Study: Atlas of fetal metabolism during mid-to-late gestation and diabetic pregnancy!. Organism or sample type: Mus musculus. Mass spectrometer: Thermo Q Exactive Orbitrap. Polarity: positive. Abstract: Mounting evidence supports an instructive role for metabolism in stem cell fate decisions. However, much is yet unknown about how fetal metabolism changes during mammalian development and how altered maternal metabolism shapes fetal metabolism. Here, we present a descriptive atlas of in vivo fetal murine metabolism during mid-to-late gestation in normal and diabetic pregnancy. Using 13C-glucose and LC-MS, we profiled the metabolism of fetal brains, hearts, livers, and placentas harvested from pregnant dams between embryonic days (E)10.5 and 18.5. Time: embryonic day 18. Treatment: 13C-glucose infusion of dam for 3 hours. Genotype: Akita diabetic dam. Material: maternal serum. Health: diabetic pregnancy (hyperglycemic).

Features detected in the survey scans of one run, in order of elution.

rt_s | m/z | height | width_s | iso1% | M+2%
1007 | 518.8101 | 2.0e5 | 16 | - | -
1007 | 680.7663 | 1.8e5 | 13 | - | -
1007 | 144.9206 | 1.8e5 | 20 | - | -
1007 | 456.8101 | 1.4e5 | 20 | - | -
1007 | 764.7479 | 1.2e5 | 16 | - | -
1007 | 742.7656 | 1.0e5 | 20 | - | -
1007 | 702.7479 | 9.7e4 | 10 | - | -
1007 | 540.7923 | 7.9e4 | 16 | - | -
1007 | 848.7303 | 7.3e4 | 10 | - | -
1007 | 144.9188 | 6.7e4 | 30 | - | -
1007 | 392.8620 | 6.6e4 | 30 | - | -
1007 | 582.8088 | 5.8e4 | 16 | - | -
1007 | 556.7657 | 5.7e4 | 16 | - | -
1007 | 498.8265 | 5.4e4 | 13 | - | -
1007 | 436.8264 | 5.3e4 | 13 | - | -
1007 | 826.7491 | 4.9e4 | 13 | - | -
1007 | 476.8451 | 4.7e4 | 16 | - | -
1007 | 682.7638 | 4.6e4 | 13 | - | -
1007 | 646.7584 | 4.3e4 | 16 | - | -
1007 | 562.7756 | 4.0e4 | 13 | - | -
1007 | 746.7141 | 2.0e4 | 33 | - | -
1010 | 596.7843 | 3.1e5 | 26 | - | -
1010 | 284.8749 | 2.8e5 | 30 | - | -
1010 | 512.8024 | 2.7e5 | 27 | - | -
1010 | 144.9074 | 2.7e5 | 30 | - | -
1010 | 388.8019 | 2.5e5 | 27 | - | -
1010 | 450.8022 | 2.1e5 | 23 | - | -
1010 | 144.8819 | 2.0e5 | 13 | - | -
1010 | 658.7843 | 1.8e5 | 23 | - | -
1010 | 144.9214 | 1.6e5 | 33 | - | -
1010 | 696.7401 | 1.6e5 | 27 | - | -
1010 | 144.9746 | 1.5e5 | 40 | - | -
1010 | 368.8181 | 1.4e5 | 27 | - | -
1010 | 144.9476 | 1.4e5 | 23 | - | -
1010 | 534.7840 | 1.3e5 | 26 | - | -
1010 | 160.8935 | 1.3e5 | 23 | - | -
1010 | 428.7951 | 1.3e5 | 30 | - | -
1010 | 160.8482 | 1.2e5 | 20 | - | -
1010 | 144.9321 | 1.1e5 | 33 | - | -
1010 | 472.7841 | 1.0e5 | 23 | - | -
1010 | 780.7216 | 9.5e4 | 27 | - | -
1010 | 758.7397 | 8.9e4 | 27 | - | -
1010 | 618.7658 | 8.4e4 | 20 | - | -
1010 | 494.7661 | 8.2e4 | 16 | - | -
1010 | 124.9434 | 7.7e4 | 37 | - | -
1010 | 718.7222 | 7.3e4 | 26 | - | -
1010 | 598.7825 | 7.2e4 | 27 | - | -
1010 | 864.7039 | 6.2e4 | 16 | - | -
1010 | 734.6956 | 5.5e4 | 23 | - | -
1010 | 160.8917 | 5.5e4 | 30 | - | -
1010 | 200.8187 | 4.5e4 | 23 | - | -
1010 | 286.8729 | 3.6e4 | 27 | - | -
1010 | 578.7497 | 3.6e4 | 20 | - | -
1010 | 782.7206 | 3.4e4 | 26 | - | -
1010 | 601.7666 | 3.4e4 | 13 | - | -
1010 | 842.7204 | 3.4e4 | 16 | - | -
1010 | 740.7025 | 3.3e4 | 20 | - | -
1010 | 677.7606 | 3.3e4 | 23 | - | -
1010 | 656.7212 | 3.2e4 | 23 | - | -
1010 | 430.7925 | 2.4e4 | 26 | - | -
1010 | 474.7825 | 2.2e4 | 16 | - | -
1013 | 406.8385 | 3.8e5 | 27 | - | -
1013 | 490.8205 | 3.3e5 | 27 | - | -
1013 | 80.9541 | 2.7e5 | 37 | - | -
1013 | 612.7582 | 2.5e5 | 27 | - | -
1013 | 160.8779 | 2.1e5 | 23 | - | -
1013 | 79.9900 | 2.0e5 | 30 | - | -
1013 | 674.7580 | 1.5e5 | 20 | - | -
1013 | 324.8285 | 1.5e5 | 27 | - | -
1013 | 404.7759 | 1.4e5 | 23 | - | -
1013 | 712.7139 | 1.3e5 | 20 | - | -
1013 | 550.7580 | 9.8e4 | 23 | - | -
1013 | 408.8363 | 9.7e4 | 23 | - | -
1013 | 160.9064 | 9.0e4 | 30 | - | -
1013 | 488.7582 | 8.6e4 | 20 | - | -
1013 | 796.6959 | 7.7e4 | 23 | - | -
1013 | 566.7315 | 7.1e4 | 13 | - | -
1013 | 634.7401 | 7.1e4 | 23 | - | -
1013 | 614.7563 | 6.9e4 | 23 | - | -
1013 | 444.7684 | 6.2e4 | 23 | - | -
1013 | 144.9505 | 6.2e4 | 20 | - | -
1013 | 650.7137 | 6.2e4 | 20 | - | -
1013 | 160.8861 | 6.0e4 | 26 | - | -
1013 | 510.7400 | 5.9e4 | 23 | - | -
1013 | 160.9097 | 5.9e4 | 23 | - | -
1013 | 176.9367 | 5.8e4 | 17 | - | -
1013 | 880.6783 | 5.7e4 | 23 | - | -
1013 | 896.6524 | 5.4e4 | 17 | - | -
1013 | 390.7997 | 5.1e4 | 27 | - | -
1013 | 514.8005 | 4.9e4 | 27 | - | -
1013 | 790.6870 | 4.9e4 | 20 | - | -
1013 | 676.7569 | 4.7e4 | 23 | - | -
1013 | 698.7388 | 4.4e4 | 23 | - | -
1013 | 572.7395 | 4.2e4 | 20 | - | -
1013 | 94.9193 | 4.1e4 | 17 | - | -
1013 | 552.7559 | 4.0e4 | 17 | - | -
1013 | 144.9041 | 3.8e4 | 43 | - | -
1013 | 286.8344 | 3.8e4 | 17 | - | -
1013 | 220.8632 | 3.8e4 | 20 | - | -
1013 | 452.8001 | 3.4e4 | 26 | - | -
